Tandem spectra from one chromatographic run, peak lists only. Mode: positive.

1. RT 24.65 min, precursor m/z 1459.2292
1026.0980  367
1146.8464  685
1234.2861  521
1235.1862  554
1249.0167  584
1323.0905  999
1337.1742  814
1411.2327  950
1424.0667  518
1442.4613  633

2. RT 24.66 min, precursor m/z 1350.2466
355.1387  390
1250.7673  575
1262.3015  518
1263.3269  655
1290.9713  635
1291.9661  529
1305.8877  458
1307.5375  720
1332.9584  910
1334.1677  999

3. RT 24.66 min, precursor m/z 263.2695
132.1384  999

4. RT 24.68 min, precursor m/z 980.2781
149.0450  764
221.0847  951
225.0434  527
281.0515  999
285.0099  319
299.0620  765
341.0182  934
355.0705  873
359.0288  711
415.0375  455

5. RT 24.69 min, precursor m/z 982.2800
149.0449  913
221.0843  876
225.0428  534
239.0946  331
281.0511  999
299.0617  755
341.0181  744
355.0703  750
356.0717  325
359.0287  578

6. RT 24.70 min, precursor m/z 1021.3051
576.7537  596
675.5057  436
709.5690  531
765.7718  765
838.8357  477
881.1306  492
932.8672  332
960.8724  710
963.6406  355
1004.5858  999

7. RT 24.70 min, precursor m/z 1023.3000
503.3651  711
589.2888  569
689.7010  651
835.5891  417
935.4578  894
965.0693  468
977.0289  693
980.2786  678
987.7224  776
1006.1298  999

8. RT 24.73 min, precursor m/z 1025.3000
563.4911  383
577.4919  309
658.6690  445
677.3936  412
719.6638  491
736.7350  624
863.0396  390
895.1008  333
1006.8892  999
1008.1935  919

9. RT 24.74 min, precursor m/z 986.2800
283.0338  93
357.1153  62
430.1383  69
431.1438  140
432.1364  100
433.1335  107
505.1360  99
506.1407  95
507.1193  113
986.2936  999

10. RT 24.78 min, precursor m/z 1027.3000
117.9463  333
149.0446  662
184.0737  999
281.0524  369
285.0089  412
299.0645  528
341.0182  456
355.0738  373
526.7781  350
671.8855  439

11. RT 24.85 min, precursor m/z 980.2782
149.0452  788
221.0847  917
225.0435  564
281.0517  999
285.0092  298
299.0624  771
341.0186  969
355.0706  958
359.0297  700
415.0374  474

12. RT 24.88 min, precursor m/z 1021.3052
663.7215  374
716.6518  325
739.5089  294
740.6921  258
891.6758  274
960.9158  307
961.7044  999
985.8494  294
1002.9423  666
1003.8717  726

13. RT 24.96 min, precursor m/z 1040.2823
149.0452  587
221.0848  843
225.0435  517
281.0514  876
285.0100  415
299.0621  628
341.0186  619
355.0706  999
359.0288  505
415.0376  314

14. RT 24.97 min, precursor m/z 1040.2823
266.9736  112
281.0483  351
299.0559  82
341.0953  164
355.0698  999
415.0564  68
429.1107  427
503.1051  426
577.1255  69
1022.1190  68

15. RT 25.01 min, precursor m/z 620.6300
250.2534  221
251.2567  212
252.2703  109
253.2725  125
264.2690  951
265.2722  999
266.2745  155
282.2796  247
283.2830  237
620.6219  180

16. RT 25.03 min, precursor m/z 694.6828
309.3027  356
311.3376  324
618.6545  59
634.5662  66
635.5641  59
636.6561  220
659.4935  61
676.7928  999
677.7220  215
685.9843  64

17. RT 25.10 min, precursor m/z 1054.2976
149.0450  665
221.0847  924
225.0432  515
281.0515  906
285.0097  362
299.0622  652
341.0182  543
355.0704  999
356.0714  442
359.0286  436

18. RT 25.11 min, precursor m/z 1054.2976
149.0450  576
221.0847  844
225.0433  463
281.0514  780
285.0099  331
299.0620  560
341.0184  591
355.0706  999
359.0290  474
415.0371  319

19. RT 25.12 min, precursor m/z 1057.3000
149.0451  960
221.0847  999
225.0434  617
281.0513  735
282.0520  378
299.0621  608
341.0181  494
355.0705  760
356.0711  489
357.0680  408

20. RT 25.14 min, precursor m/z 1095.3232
770.8091  325
787.6160  286
789.3591  302
813.6981  577
827.0266  340
865.7465  420
944.2076  309
1007.0446  390
1059.2063  450
1077.3175  999

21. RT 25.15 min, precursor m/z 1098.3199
433.0031  643
782.7593  414
787.7260  644
840.0851  532
910.8734  562
961.9928  694
1021.7637  527
1061.0804  480
1079.9822  999
1080.7969  660

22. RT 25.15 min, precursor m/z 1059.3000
149.0450  999
221.0845  973
225.0434  598
281.0511  757
283.0488  594
299.0620  569
343.0156  477
355.0703  580
356.0711  591
357.0680  840

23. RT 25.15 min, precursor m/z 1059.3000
281.0591  329
355.1040  692
356.1104  695
357.0900  999
358.1062  575
431.1305  517
432.1183  374
505.1855  427
506.1596  402
1042.4211  382

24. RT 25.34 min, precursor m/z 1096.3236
789.7530  262
1012.2534  172
1036.5291  406
1037.2959  410
1038.1708  574
1039.0883  327
1040.0134  192
1061.8461  219
1079.1287  999
1080.0294  603

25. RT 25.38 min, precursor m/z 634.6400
264.3175  331
265.2960  403
266.3012  166
282.2896  39
283.2993  37
369.4480  35
603.7314  52
604.6572  120
615.7782  394
616.6638  999

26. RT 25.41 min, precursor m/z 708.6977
411.3651  117
534.2407  118
621.3876  107
632.6699  484
648.5422  195
650.7115  999
662.4160  164
663.4408  815
690.6202  853
691.4947  469

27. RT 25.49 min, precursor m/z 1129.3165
149.0450  807
221.0847  999
225.0433  675
281.0513  742
285.0101  431
299.0620  551
341.0181  655
355.0706  834
356.0714  332
359.0290  528

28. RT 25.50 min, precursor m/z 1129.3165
149.0451  745
221.0847  999
225.0434  681
281.0513  816
285.0099  437
299.0622  613
341.0185  744
355.0706  914
356.0713  419
359.0289  587

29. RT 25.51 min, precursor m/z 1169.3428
928.4552  200
1034.6580  237
1074.1918  210
1081.9954  189
1087.9232  208
1110.2064  371
1135.9882  347
1140.1531  251
1140.7720  243
1152.2660  999

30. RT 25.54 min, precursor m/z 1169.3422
559.2700  347
850.8528  344
880.7382  449
893.7163  457
915.9274  363
943.8704  449
1109.3051  999
1110.2058  666
1141.3640  581
1152.0055  776

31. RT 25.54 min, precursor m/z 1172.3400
714.4216  999
747.0024  289
856.6619  544
941.9949  99
957.7574  191
1024.9449  238
1112.6980  782
1135.7473  696
1154.7998  479
1159.9155  121

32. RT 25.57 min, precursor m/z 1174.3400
281.2581  654
563.3012  616
892.1483  675
921.6941  943
1044.9717  756
1052.5732  725
1103.3064  620
1129.7031  660
1130.3455  870
1157.1670  999

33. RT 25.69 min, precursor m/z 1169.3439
753.6038  513
856.6608  327
1097.0736  348
1110.0874  802
1111.1166  488
1120.5812  312
1133.8740  418
1139.8057  302
1152.0613  817
1153.0374  999

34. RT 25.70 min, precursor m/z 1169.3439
753.7382  332
912.0356  414
937.2568  398
965.0507  359
1038.2179  371
1039.8881  308
1082.4048  340
1109.2017  551
1151.1776  797
1152.2146  999

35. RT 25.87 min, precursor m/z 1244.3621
590.5351  830
608.4806  524
783.1199  329
921.9769  867
1024.9677  339
1051.4825  420
1060.1326  571
1064.2472  423
1088.0498  551
1228.1400  999

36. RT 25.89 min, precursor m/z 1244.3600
395.1291  395
872.7063  999
1045.7120  666
1063.0072  200
1207.8977  539
1227.9563  184

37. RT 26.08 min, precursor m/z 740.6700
439.4296  340
440.4194  810
441.3751  659
466.4197  215
467.4254  228
521.5305  180
522.5115  642
523.4749  873
722.7510  999
723.6768  339

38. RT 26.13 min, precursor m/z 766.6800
467.4714  585
468.5052  999
469.4963  850
493.4499  246
520.5354  355
521.5276  440
548.5783  346
549.5478  450
577.5976  289
749.7499  310

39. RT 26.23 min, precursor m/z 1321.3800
707.5145  468
917.9428  426
952.9243  965
977.0248  394
987.1912  999
1041.2694  379
1072.3590  906
1200.0222  381
1262.5393  383
1274.3649  421

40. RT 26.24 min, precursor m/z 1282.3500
355.0500  72
356.0460  66
357.0170  76
429.1382  63
430.0757  61
431.0566  92
505.1397  59
506.0801  52
1265.2661  68
1282.3329  999

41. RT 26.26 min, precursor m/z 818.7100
518.5890  42
519.5817  112
520.5642  219
521.5504  204
522.5189  44
600.6437  146
601.6371  233
783.8390  74
800.9921  69
801.8456  999

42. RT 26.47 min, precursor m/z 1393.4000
1025.8096  355
1075.7927  337
1146.6306  685
1190.3718  308
1204.1461  284
1232.3164  519
1321.8917  286
1339.3477  362
1351.2213  515
1376.0471  999

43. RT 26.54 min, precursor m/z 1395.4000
966.3412  570
1126.3502  769
1283.3925  932
1331.5011  621
1337.1710  999
1356.4763  892
1359.2484  807
1369.4905  750
1377.5908  926
1378.4989  840

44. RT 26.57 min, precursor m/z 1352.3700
281.1157  301
341.1341  391
355.0852  999
356.1826  442
357.1145  322
429.0944  987
430.1593  613
431.1600  344
503.1338  385
505.1939  312

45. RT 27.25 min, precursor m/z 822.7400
522.5166  883
523.5079  999
524.5057  480
525.5115  430
548.5312  475
549.5183  592
576.5654  348
577.5744  542
605.5842  315
805.7887  512

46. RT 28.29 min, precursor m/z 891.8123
578.7638  36
591.6571  508
592.6288  999
593.7366  38
594.7148  52
603.6644  282
604.6304  623
618.7518  55
873.6777  50
874.8945  212

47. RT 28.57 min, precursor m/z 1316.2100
311.3326  281
512.3521  325
747.1904  579
881.3817  363
1026.2399  416
1184.9769  217
1262.8938  356
1273.9730  300
1298.0123  611
1299.0056  999

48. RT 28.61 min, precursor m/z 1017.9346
243.2165  26
259.2888  23
369.3621  999
493.5331  81
565.5601  73
647.6644  277
649.6655  639
661.7347  26
729.7454  41
737.7619  32

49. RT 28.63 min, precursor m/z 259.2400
119.0422  176
133.0777  432
147.1112  770
149.1463  318
161.1251  325
163.1610  257
175.1227  433
189.2449  352
203.1680  999
217.1771  173

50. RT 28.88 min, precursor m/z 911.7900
604.6111  63
606.6766  54
625.6244  406
626.6395  883
627.6273  511
628.5968  999
629.6011  113
630.6207  114
654.6418  80

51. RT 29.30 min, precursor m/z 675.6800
305.2617  702
306.2413  999
307.2279  324
369.4259  87
370.2606  36
371.4208  34
657.6082  29
658.6328  41

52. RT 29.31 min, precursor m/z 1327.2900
523.2810  866
719.5748  503
1061.5514  461
1147.8505  612
1178.8378  248
1232.5974  222
1239.1399  999
1265.1144  889
1280.1624  701
1296.9867  434

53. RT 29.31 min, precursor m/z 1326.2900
670.6954  331
674.8469  999
675.8030  348
1226.1322  387
1262.8824  264
1267.2909  237
1281.0153  275
1281.8433  314
1282.5466  369
1295.7908  297

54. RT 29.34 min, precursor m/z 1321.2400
498.5063  378
529.4255  353
806.5346  369
1009.6711  529
1050.7914  462
1079.3284  424
1242.3724  327
1261.4387  903
1275.7100  303
1303.3312  999

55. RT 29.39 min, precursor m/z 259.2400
95.1047  182
133.0854  475
147.0941  729
149.1375  301
161.1678  398
163.1693  293
175.1673  370
177.1878  294
189.1736  476
203.2106  999

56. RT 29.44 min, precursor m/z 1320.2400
704.4868  323
904.9045  264
952.2232  244
1050.8901  287
1265.0963  361
1267.0817  330
1280.3250  545
1282.3191  249
1301.5603  279
1302.6052  999

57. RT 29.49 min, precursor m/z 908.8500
578.5792  120
579.5828  148
605.6403  279
606.6508  924
607.6414  999
608.6356  516
609.6287  469
634.6290  135
635.6699  156
891.9382  124

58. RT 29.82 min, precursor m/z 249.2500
118.1255  271
132.1241  999
207.1560  24
231.1698  106

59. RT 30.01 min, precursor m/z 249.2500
118.1338  296
132.1241  999
231.2056  97

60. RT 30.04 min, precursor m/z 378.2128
92.9936  357
97.0653  577
99.0440  999
113.0590  489
115.0755  669
123.0794  599
356.2392  451
360.1945  485
360.2538  712

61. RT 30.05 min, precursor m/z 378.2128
99.1380  130
115.1039  134
195.1597  109
248.1225  134
290.2880  107
318.2367  337
319.2841  175
343.2885  152
360.3163  999
361.2244  719

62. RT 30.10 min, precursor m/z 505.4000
417.3387  237
443.2557  146
445.1192  441
446.0674  143
447.1725  274
461.1940  113
469.3657  156
487.3774  999
488.3059  334
496.8780  115

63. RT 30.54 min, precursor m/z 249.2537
118.1278  283
132.1437  999
189.1338  22
231.1591  102

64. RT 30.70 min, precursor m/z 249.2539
118.1119  277
132.1751  999
231.1776  80

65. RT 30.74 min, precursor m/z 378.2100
99.0075  155
111.0787  161
123.1434  159
290.0905  188
318.2209  497
319.1207  239
320.1842  158
343.1961  163
360.2064  999
361.1815  668

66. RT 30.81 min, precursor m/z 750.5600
199.0289  386
220.1553  412
283.2619  999
459.7924  508
469.8255  431
480.2135  420
686.2822  431
689.5408  479
690.5214  561
732.7657  707

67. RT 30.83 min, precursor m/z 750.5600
620.3912  231
626.7062  198
662.3952  224
665.2954  365
689.7045  248
690.4651  592
692.2948  469
731.9409  330
732.6474  999
733.6187  576

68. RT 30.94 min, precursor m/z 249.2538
118.1037  270
132.1246  999
203.2249  23
207.1129  23
231.1701  96

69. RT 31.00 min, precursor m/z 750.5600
215.8484  712
283.2640  999
486.0739  724
543.7835  643
625.9085  678
655.3105  700
660.6909  696
670.4237  723
690.5433  983
732.7666  893

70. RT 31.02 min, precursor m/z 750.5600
662.6193  208
665.3043  487
689.6259  296
690.5277  817
692.4954  448
714.3149  234
715.4225  251
731.7475  188
732.7087  999
733.6282  498

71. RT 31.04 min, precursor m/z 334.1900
97.0647  228
99.0439  233
101.0595  161
104.9921  382
115.0754  121
153.0893  106
215.1282  999
247.2547  103
316.1906  119
316.2276  197

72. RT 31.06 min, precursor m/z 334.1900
97.0343  232
115.1211  150
169.1457  201
203.1881  196
215.1884  683
274.2286  367
298.2896  158
315.6702  140
316.3462  999
317.2129  669

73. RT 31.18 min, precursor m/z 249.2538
118.1270  289
132.1362  999
189.2159  24
231.1306  101

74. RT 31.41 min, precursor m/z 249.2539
118.1148  289
132.1509  999
189.0320  24
231.1600  85
232.1666  22

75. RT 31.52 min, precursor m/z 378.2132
94.8833  423
97.0640  999
99.0441  707
106.9222  430
141.0912  891
281.9355  395
293.0257  458
310.6616  479
319.8104  485

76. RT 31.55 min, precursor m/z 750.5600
620.3734  42
665.2124  85
689.5253  62
690.5178  164
692.4799  81
715.4897  57
731.8368  87
732.6301  275
733.5557  125
750.5573  999

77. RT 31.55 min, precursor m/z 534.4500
288.9099  106
304.9037  98
317.9121  63
322.9141  108
347.9227  245
415.8587  229
431.8531  77
474.8718  999
475.8730  263
492.8826  214

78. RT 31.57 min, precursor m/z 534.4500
447.4033  149
474.0872  515
475.0622  373
476.1404  210
477.2678  160
498.3080  138
499.2988  321
516.4224  939
517.2881  999
525.5073  274

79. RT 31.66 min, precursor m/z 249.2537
118.0867  275
132.0963  999
189.0492  22
231.1529  98

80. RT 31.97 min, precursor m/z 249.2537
118.1174  319
132.1114  999
189.2102  21
191.1487  23
207.1655  22
231.1625  101

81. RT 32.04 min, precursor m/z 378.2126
113.0900  172
115.0801  136
293.1561  120
317.7119  114
318.3833  375
319.3975  198
320.2375  148
343.0785  181
360.2774  999
361.2239  560

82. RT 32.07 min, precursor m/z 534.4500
288.9101  124
304.9044  100
317.9137  72
322.9149  102
347.9232  249
415.8589  187
431.8524  77
474.8718  999
475.8739  204
492.8821  156

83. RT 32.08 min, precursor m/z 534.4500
449.2676  136
474.0517  322
475.1270  487
476.2245  180
477.2370  165
498.1887  137
499.3424  189
516.3739  632
517.2830  999
525.6167  291

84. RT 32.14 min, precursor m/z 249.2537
118.1038  320
132.1318  999
189.0965  22
231.0980  96

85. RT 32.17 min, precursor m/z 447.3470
85.0821  329
99.0524  237
141.0637  979
142.0957  507
289.1215  648
290.1390  999
307.1632  152
308.1890  292
430.2675  234
431.2617  260

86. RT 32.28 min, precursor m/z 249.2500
118.0931  272
132.1115  999
189.1718  20
203.2132  22
207.1496  24
231.1400  97

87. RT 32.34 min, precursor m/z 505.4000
417.2147  193
445.2645  450
446.1784  100
447.1484  286
459.1952  102
461.3776  180
469.2380  171
487.3103  999
488.2221  392
489.1449  91

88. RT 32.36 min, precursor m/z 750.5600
620.4935  355
665.2420  255
689.6317  227
690.4376  608
691.6951  161
692.4918  308
714.6989  192
732.0560  449
732.7056  999
733.5006  290

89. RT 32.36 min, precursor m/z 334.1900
97.0645  154
99.0440  145
104.9924  184
113.0596  74
169.0871  72
215.1281  999
241.2736  89
249.0661  61
274.1788  89
316.1927  177

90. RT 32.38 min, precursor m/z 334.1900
97.1077  178
113.0596  146
169.1160  155
215.1821  634
249.1114  172
274.1918  213
290.0415  259
299.1865  156
316.1588  999
317.1627  822

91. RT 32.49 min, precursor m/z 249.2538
118.1112  334
132.1257  999
189.1450  20
231.1546  108

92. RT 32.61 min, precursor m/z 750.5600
620.3428  146
663.5438  127
665.2340  346
689.7859  175
690.5013  432
692.4686  245
706.3890  161
714.4620  159
732.6655  999
733.6786  302

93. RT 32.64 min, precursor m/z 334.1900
97.0647  233
99.0434  138
101.0597  123
104.9923  246
115.0752  102
131.0704  147
215.1282  999
241.2721  103
316.1898  206
316.2223  110

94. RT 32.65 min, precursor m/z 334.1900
97.1103  210
99.0248  196
101.0715  256
115.0920  203
215.1605  722
274.1658  324
298.1913  225
299.1717  241
316.3187  999
317.2492  689

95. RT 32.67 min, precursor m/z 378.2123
97.0550  134
115.1098  180
141.1121  146
248.1672  137
292.9524  136
318.2439  291
319.1492  234
320.1425  196
360.2579  999
361.3060  611

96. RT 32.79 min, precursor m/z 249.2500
118.1155  262
132.1495  999
189.0797  29
231.1433  109

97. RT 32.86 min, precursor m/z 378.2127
97.0888  119
113.1339  142
115.1524  133
123.1216  144
318.1267  313
319.1957  155
342.2157  131
343.2686  120
360.2695  999
361.2828  557

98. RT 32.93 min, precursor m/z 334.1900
97.0643  145
99.0438  179
101.0588  109
104.9922  353
113.0602  106
115.0752  175
169.0870  184
215.1283  999
274.1796  101
316.1873  267

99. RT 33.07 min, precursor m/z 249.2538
118.1148  279
132.1202  999
231.1328  96

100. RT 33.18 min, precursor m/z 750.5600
620.3708  50
665.3605  98
676.3833  50
689.5197  56
690.4240  240
692.4135  120
731.8778  94
732.6819  245
733.5159  133
750.5527  999

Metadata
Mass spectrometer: LTQ Velos ETD
This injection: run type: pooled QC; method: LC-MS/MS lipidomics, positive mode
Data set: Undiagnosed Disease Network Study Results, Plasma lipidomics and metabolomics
